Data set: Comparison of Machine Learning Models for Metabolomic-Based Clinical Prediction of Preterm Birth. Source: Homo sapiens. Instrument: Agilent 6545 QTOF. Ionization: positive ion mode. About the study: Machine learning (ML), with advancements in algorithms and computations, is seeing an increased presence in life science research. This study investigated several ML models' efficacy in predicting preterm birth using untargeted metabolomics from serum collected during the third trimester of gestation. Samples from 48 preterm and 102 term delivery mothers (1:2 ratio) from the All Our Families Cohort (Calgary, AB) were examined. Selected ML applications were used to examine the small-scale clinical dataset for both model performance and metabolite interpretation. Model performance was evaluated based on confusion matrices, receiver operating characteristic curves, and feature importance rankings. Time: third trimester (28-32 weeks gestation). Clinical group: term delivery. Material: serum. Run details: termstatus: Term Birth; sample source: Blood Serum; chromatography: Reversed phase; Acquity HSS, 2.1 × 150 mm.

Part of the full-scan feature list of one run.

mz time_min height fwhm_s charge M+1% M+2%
156.063 2.16 7.7e2 7 - - -
187.094 2.18 1.1e3 8 - - -
305.119 2.18 7.1e2 13 - - -
210.073 2.19 7.9e2 10 - - -
227.052 2.20 3.7e3 6 1 12 -
289.124 2.20 1.6e3 7 - - -
191.078 2.20 1.1e3 8 - - -
232.090 2.20 8.0e2 7 - - -
170.051 2.20 6.2e2 10 - - -
210.112 2.21 1.7e3 9 - - -
101.060 2.22 1.4e3 7 - - -
167.056 2.22 1.3e3 7 - - -
166.047 2.22 1.1e3 12 - - -
162.091 2.22 9.9e2 13 - - -
271.048 2.22 9.0e2 5 - - -
98.518 2.23 2.5e3 7 - - -
99.044 2.23 4.9e3 7 1 6 -
299.047 2.23 3.0e3 5 1 10 -
277.065 2.24 2.5e3 5 - - -
136.028 2.24 1.6e3 5 - - -
212.000 2.24 1.1e3 7 - - -
263.020 2.24 8.1e2 7 - - -
139.036 2.25 4.6e3 9 - - -
240.083 2.25 1.2e3 9 - - -
137.060 2.26 7.4e2 6 - - -
193.045 2.26 9.4e2 7 - - -
113.060 2.29 8.2e2 6 - - -
204.123 2.30 1.4e3 7 - - -
214.076 2.30 9.9e2 11 - - -
158.081 2.33 6.7e2 7 - - -
68.993 2.34 3.2e3 146 - - -
214.117 2.34 7.5e2 8 - - -
152.069 2.35 1.8e3 14 - - -
180.063 2.35 7.6e2 10 - - -
237.110 2.35 1.9e3 7 - - -
156.063 2.36 1.8e3 7 - - -
104.008 2.36 7.0e2 102 - - -
182.985 2.36 1.1e3 84 - - -
127.039 2.36 6.5e2 8 - - -
149.020 2.38 1.6e3 7 - - -
155.068 2.39 7.1e2 11 - - -
228.969 2.41 6.8e2 16 - - -
228.084 2.41 2.2e3 12 - - -
242.099 2.42 1.2e3 13 - - -
188.127 2.44 7.1e2 8 - - -
130.086 2.45 4.5e3 11 - - -
157.096 2.45 3.7e3 4 - - -
111.091 2.45 2.3e3 5 - - -
136.075 2.46 6.9e2 6 - - -
211.094 2.46 6.5e2 13 - - -
246.102 2.46 6.1e2 11 - - -
235.136 2.47 1.1e3 10 - - -
202.143 2.47 2.1e3 8 - - -
217.098 2.47 7.4e2 8 - - -
164.920 2.47 6.8e2 37 - - -
203.023 2.47 6.8e2 6 - - -
209.092 2.48 3.0e3 7 1 12 -
163.034 2.48 2.9e3 6 - - -
141.052 2.48 7.2e2 5 - - -
260.149 2.49 6.1e2 14 - - -
215.052 2.50 2.2e3 11 - - -
216.123 2.50 6.8e2 8 - - -
275.109 2.51 2.7e3 12 1 13 -
334.172 2.52 9.2e2 10 - - -
226.105 2.53 7.1e2 7 - - -
172.096 2.54 1.1e3 11 - - -
208.096 2.54 7.3e2 6 - - -
105.070 2.55 8.8e2 8 - - -
102.046 2.56 1.1e3 7 - - -
471.229 2.56 8.2e2 7 - - -
243.083 2.56 3.4e3 9 - - -
91.054 2.56 2.4e3 7 - - -
77.039 2.56 2.1e3 6 - - -
107.049 2.57 4.4e3 7 1 8 -
149.059 2.57 3.6e3 7 - - -
167.067 2.57 2.5e3 12 - - -
210.050 2.57 1.9e3 7 - - -
93.070 2.57 1.3e3 7 - - -
283.164 2.57 1.1e3 10 - - -
119.072 2.57 7.4e2 7 - - -
188.068 2.57 2.8e3 6 - - -
225.123 2.57 1.8e3 12 1 16 -
118.065 2.57 7.2e2 7 - - -
280.091 2.57 6.4e2 5 - - -
282.119 2.59 1.6e3 4 - - -
250.038 2.59 7.9e2 6 - - -
310.127 2.60 7.6e2 15 - - -
87.080 2.61 1.1e3 6 - - -
189.043 2.61 2.4e3 5 - - -
175.107 2.61 1.7e3 9 - - -
92.536 2.61 1.2e3 6 - - -
265.154 2.61 6.8e2 5 - - -
113.059 2.62 7.6e2 7 - - -
118.047 2.63 1.3e3 6 - - -
193.045 2.63 6.7e2 7 - - -
211.057 2.65 1.2e3 13 - - -
222.127 2.65 7.9e2 7 - - -
328.138 2.66 1.9e3 19 - - -
221.126 2.66 7.6e2 5 - - -
203.053 2.67 4.4e3 7 - - -
184.028 2.67 9.3e2 4 - - -
159.065 2.68 9.4e2 8 - - -
90.028 2.68 9.4e2 6 - - -
187.057 2.68 8.5e2 7 - - -
240.101 2.69 6.0e2 13 - - -
114.091 2.70 1.8e3 9 - - -
173.080 2.70 3.2e3 9 - - -
285.177 2.71 3.0e3 5 - - -
204.123 2.71 1.5e3 6 - - -
106.041 2.71 7.5e2 6 - - -
215.125 2.71 6.8e2 6 - - -
90.091 2.72 3.8e3 8 - - -
261.059 2.72 7.9e2 6 - - -
216.054 2.72 6.5e2 8 - - -
192.063 2.74 4.1e3 7 1 12 -
84.959 2.74 1.8e3 164 - - -
169.083 2.75 9.1e2 10 - - -
231.083 2.75 1.7e3 9 - - -
180.101 2.75 9.8e2 6 - - -
187.094 2.77 1.5e3 5 - - -
181.094 2.77 2.2e3 14 - - -
186.074 2.78 8.4e2 7 - - -
205.044 2.78 3.3e3 6 - - -
146.041 2.78 9.9e2 6 - - -
261.120 2.79 2.0e3 13 - - -
120.531 2.80 1.1e3 6 - - -
125.060 2.80 1.5e3 4 - - -
319.098 2.80 1.2e3 5 - - -
326.243 2.80 7.0e2 6 - - -
195.063 2.81 1.8e3 5 - - -
122.964 2.81 9.8e2 109 - - -
186.956 2.81 6.6e2 67 - - -
224.127 2.81 1.8e3 6 1 20 -
165.052 2.82 8.7e2 12 - - -
164.068 2.82 1.4e3 6 - - -
239.088 2.82 8.2e2 7 - - -
334.172 2.83 2.3e3 5 1 14 -
269.148 2.83 8.6e2 7 - - -
219.113 2.83 8.4e2 5 - - -
185.042 2.83 1.3e3 7 - - -
155.118 2.83 7.2e2 4 - - -
154.047 2.83 6.9e2 6 - - -
299.159 2.84 1.2e3 5 - - -
216.123 2.84 2.2e3 4 - - -
158.002 2.84 1.3e3 104 - - -
147.052 2.85 4.8e3 7 1 6 -
321.141 2.85 3.0e3 6 1 16 -
307.161 2.85 1.1e3 6 - - -
320.157 2.86 2.9e3 5 - - -
218.174 2.86 9.7e2 3 - - -
240.084 2.86 7.8e2 6 - - -
224.090 2.87 1.1e3 8 - - -
130.065 2.87 1.0e3 9 - - -
229.069 2.87 4.6e3 5 1 11 -
207.087 2.87 1.7e3 5 - - -
182.078 2.87 1.5e3 6 - - -
233.099 2.87 6.6e2 40 - - -
171.062 2.88 3.7e3 5 - - -
167.067 2.88 3.8e3 5 - - -
197.078 2.88 3.3e3 5 - - -
123.092 2.88 9.8e2 17 - - -
208.094 2.88 6.8e2 6 - - -
201.073 2.89 2.9e3 5 - - -
281.115 2.89 7.3e2 7 - - -
211.093 2.89 3.6e3 5 - - -
215.089 2.90 2.6e3 5 - - -
152.107 2.90 9.9e2 4 - - -
212.128 2.90 9.6e2 10 - - -
152.069 2.90 6.2e2 6 - - -
200.071 2.91 1.6e3 4 - - -
228.084 2.91 8.4e2 4 - - -
155.068 2.91 6.5e2 14 - - -
289.125 2.91 8.6e2 6 - - -
255.083 2.92 1.6e3 11 - - -
302.147 2.92 1.2e3 6 - - -
259.075 2.92 1.0e3 4 - - -
222.078 2.94 6.1e2 6 - - -
184.169 2.94 1.4e3 5 - - -
555.275 2.94 7.8e2 3 - - -
172.133 2.94 6.2e2 5 - - -
280.078 2.95 7.2e2 5 - - -
219.053 2.96 2.0e3 4 - - -
117.540 2.96 1.1e3 4 - - -
107.541 2.96 7.5e2 4 - - -
181.047 2.97 1.9e3 7 - - -
296.064 2.97 9.7e2 4 - - -
212.148 2.97 7.7e2 5 - - -
87.028 2.97 7.3e2 5 - - -
233.076 2.97 1.3e3 4 - - -
133.051 2.97 6.0e2 5 - - -
116.070 2.98 1.3e3 7 - - -
156.102 2.98 8.2e2 5 - - -
220.115 2.99 1.2e3 5 - - -
242.100 2.99 1.7e3 8 - - -
273.093 2.99 1.2e3 8 - - -
188.031 2.99 9.2e2 6 - - -
138.053 3.00 1.8e3 7 - - -
228.120 3.00 7.1e2 5 - - -
244.128 3.00 6.2e2 5 - - -
231.083 3.01 2.4e3 4 - - -
147.030 3.02 1.3e3 49 - - -
437.310 3.02 1.2e3 4 1 26 -
223.106 3.02 6.0e2 4 - - -
245.099 3.02 4.5e3 5 1 13 -
81.520 3.02 1.1e3 44 - - -
249.159 3.02 9.8e2 7 - - -
180.063 3.03 2.3e3 13 - - -
214.143 3.03 1.0e3 5 - - -
249.064 3.03 9.1e2 4 - - -
142.976 3.03 8.3e2 45 - - -
178.122 3.03 6.4e2 29 - - -
289.124 3.03 1.2e3 5 - - -
218.138 3.03 1.1e3 3 - - -
121.520 3.03 7.6e2 4 - - -
203.088 3.04 1.1e3 7 - - -
211.143 3.04 6.9e2 6 - - -
339.190 3.04 6.0e2 4 - - -
173.079 3.04 2.0e3 5 - - -
110.060 3.04 6.4e2 5 - - -
232.154 3.05 2.9e3 6 1 13 -
167.067 3.05 2.4e3 6 - - -
395.177 3.05 6.9e2 8 - - -
291.131 3.06 1.1e3 7 - - -
238.106 3.07 1.6e3 5 - - -
320.163 3.07 9.5e2 12 - - -
257.148 3.07 9.0e2 5 - - -
159.026 3.07 6.6e2 4 - - -
192.063 3.07 6.5e2 7 - - -
140.068 3.07 3.9e3 7 - - -
268.115 3.07 3.7e3 4 1 11 -
257.098 3.07 3.1e3 5 1 14 -
170.081 3.07 2.2e3 8 - - -
254.099 3.07 7.8e2 5 - - -
334.111 3.07 6.0e2 3 - - -
176.073 3.08 1.8e3 5 - - -
265.023 3.08 1.2e3 4 - - -
203.053 3.08 8.9e2 3 - - -
193.045 3.08 8.2e2 3 - - -
90.977 3.08 7.3e2 5 - - -
351.151 3.08 7.2e2 5 - - -
130.526 3.08 4.4e3 4 - - -
279.131 3.08 2.4e3 5 1 15 -
288.031 3.08 1.9e3 3 - - -
339.027 3.08 1.6e3 3 - - -
170.118 3.08 1.2e3 4 - - -
293.146 3.08 1.2e3 4 - - -
261.012 3.08 1.1e3 2 - - -
225.035 3.08 1.1e3 3 - - -
343.097 3.08 9.0e2 3 - - -
200.045 3.08 8.7e2 2 - - -
387.123 3.08 7.9e2 3 - - -
138.513 3.08 7.5e2 4 - - -
151.040 3.09 3.9e3 4 2 16 -
110.013 3.09 2.5e3 4 - - -
156.037 3.09 2.0e3 4 - - -
337.172 3.09 1.6e3 5 1 23 -
451.104 3.09 1.2e3 3 - - -
107.966 3.09 1.1e3 3 - - -
163.034 3.09 1.1e3 5 - - -
207.060 3.09 1.1e3 3 - - -
348.188 3.09 8.1e2 4 - - -
409.242 3.09 6.5e2 4 - - -
420.208 3.09 6.1e2 5 - - -
239.088 3.09 2.4e3 3 - - -
227.052 3.09 1.3e3 5 - - -
190.047 3.09 7.6e2 4 - - -
277.123 3.09 7.5e2 10 - - -
184.094 3.10 1.2e3 7 - - -
506.245 3.10 7.5e2 7 - - -
279.169 3.10 6.0e2 6 - - -
169.097 3.10 1.2e3 4 - - -
387.199 3.10 8.4e2 7 - - -
144.102 3.11 9.4e2 5 - - -
224.089 3.12 1.3e3 11 - - -
201.109 3.12 2.7e3 4 1 11 -
186.112 3.13 6.2e2 4 - - -
194.079 3.13 2.2e3 5 - - -
319.162 3.14 4.3e3 15 - - -
172.133 3.14 1.9e3 4 - - -
251.054 3.14 1.1e3 3 - - -
124.075 3.14 7.3e2 8 - - -
159.065 3.15 6.1e2 3 - - -
87.028 3.15 1.5e3 4 - - -
107.541 3.15 1.5e3 5 - - -
319.135 3.15 1.3e3 6 - - -
225.123 3.15 8.4e2 3 - - -
200.128 3.15 6.7e2 4 - - -
224.127 3.16 2.1e3 4 - - -
204.159 3.16 1.2e3 3 - - -
133.051 3.16 9.4e2 4 - - -
205.044 3.16 7.8e2 5 - - -
144.081 3.16 6.9e2 7 - - -
97.065 3.17 6.7e2 5 - - -
159.088 3.17 1.1e3 5 - - -
471.229 3.17 7.1e2 3 - - -
210.074 3.18 1.0e3 5 - - -
211.057 3.18 6.2e2 14 - - -
300.133 3.18 7.2e2 4 - - -
329.203 3.18 6.3e2 3 - - -
149.057 3.19 9.4e2 3 - - -
156.102 3.19 6.3e2 5 - - -
125.986 3.19 3.9e3 169 - - -
168.100 3.19 1.7e3 4 - - -
287.109 3.19 1.6e3 5 - - -
132.004 3.20 3.4e3 164 - - -
193.083 3.20 2.8e3 3 - - -
108.044 3.20 7.0e2 4 - - -
185.128 3.20 2.6e3 3 - - -
247.114 3.20 1.8e3 5 - - -
146.117 3.20 1.7e3 4 - - -
100.112 3.20 1.0e3 3 - - -
126.055 3.20 9.0e2 4 - - -
231.083 3.21 3.0e3 5 - - -
221.089 3.22 2.4e3 6 - - -
142.086 3.22 7.0e2 5 - - -
303.104 3.23 7.1e2 8 - - -
208.094 3.24 1.7e3 11 - - -
165.052 3.24 1.0e3 5 - - -
143.070 3.24 2.2e3 4 - - -
190.143 3.24 1.3e3 4 - - -
214.143 3.25 2.6e3 3 1 13 -
334.172 3.25 1.0e3 4 - - -
115.075 3.25 8.3e2 3 - - -
131.036 3.25 9.4e2 5 - - -
290.146 3.25 8.6e2 4 - - -
153.052 3.26 1.7e3 5 - - -
113.060 3.26 8.4e2 5 - - -
201.073 3.26 3.7e3 7 - - -
175.034 3.26 3.3e3 5 - - -
165.112 3.26 3.2e3 3 - - -
249.063 3.26 1.6e3 4 - - -
102.033 3.26 1.4e3 4 - - -
105.525 3.26 1.2e3 5 - - -
140.143 3.26 6.7e2 3 - - -
276.143 3.27 2.7e3 4 - - -
283.164 3.27 1.2e3 11 - - -
111.080 3.28 8.9e2 13 - - -
164.068 3.28 8.0e2 8 - - -
244.128 3.28 1.5e3 3 - - -
255.083 3.28 1.3e3 10 - - -
189.075 3.28 1.2e3 5 - - -
335.157 3.29 9.3e2 8 - - -
256.115 3.29 8.5e2 5 - - -
238.105 3.29 1.4e3 5 - - -
250.104 3.30 9.6e2 4 - - -
309.179 3.30 7.1e2 4 - - -
258.169 3.30 2.0e3 3 - - -
273.130 3.30 1.4e3 8 - - -
222.112 3.30 8.7e2 13 - - -
191.092 3.31 2.0e3 3 - - -
269.119 3.32 8.2e2 10 - - -
306.149 3.33 2.5e3 11 1 14 -
582.298 3.33 2.4e3 3 1 22 -
214.076 3.33 9.9e2 4 - - -
199.058 3.34 3.0e3 9 - - -
195.073 3.34 1.9e3 4 - - -
271.114 3.34 1.8e3 11 1 19 -
254.100 3.34 1.1e3 4 - - -
277.116 3.34 1.1e3 6 - - -
171.063 3.34 1.1e3 7 - - -
139.073 3.34 6.5e2 3 - - -
323.156 3.34 4.4e3 9 1 17 -
351.151 3.34 1.4e3 7 - - -
333.116 3.34 7.2e2 5 - - -
114.969 3.34 6.7e2 4 - - -
378.198 3.35 1.4e3 3 - - -
264.038 3.35 7.9e2 4 - - -
349.138 3.35 7.2e2 6 - - -
151.036 3.35 7.0e2 5 - - -
182.079 3.35 1.7e3 6 - - -
293.089 3.35 1.1e3 4 - - -
201.043 3.35 9.6e2 4 - - -
110.011 3.35 8.5e2 5 - - -
357.088 3.35 7.4e2 2 - - -
89.530 3.35 7.2e2 5 - - -
145.035 3.35 7.2e2 52 - - -
164.061 3.35 6.8e2 3 - - -
329.090 3.35 6.8e2 4 - - -
367.148 3.36 4.1e3 6 1 16 11
229.104 3.36 3.4e3 21 1 13 -
145.086 3.36 2.9e3 3 - - -
363.131 3.36 2.6e3 3 - - -
173.065 3.36 1.8e3 3 2 23 -
109.064 3.36 1.7e3 4 - - -
57.069 3.36 1.3e3 4 - - -
103.528 3.36 1.1e3 4 - - -
98.975 3.36 9.3e2 4 - - -
124.042 3.36 9.3e2 4 - - -
391.130 3.36 8.5e2 3 - - -
219.017 3.36 6.6e2 4 - - -
169.048 3.36 6.5e2 4 - - -
525.219 3.36 6.3e2 2 - - -
260.149 3.36 2.6e3 6 - - -
167.997 3.36 2.5e3 4 - - -
275.084 3.36 1.8e3 3 - - -
167.067 3.36 1.7e3 4 - - -
124.007 3.36 8.8e2 4 - - -
289.125 3.36 8.2e2 6 - - -
418.193 3.36 7.1e2 5 - - -
105.015 3.36 6.3e2 5 - - -
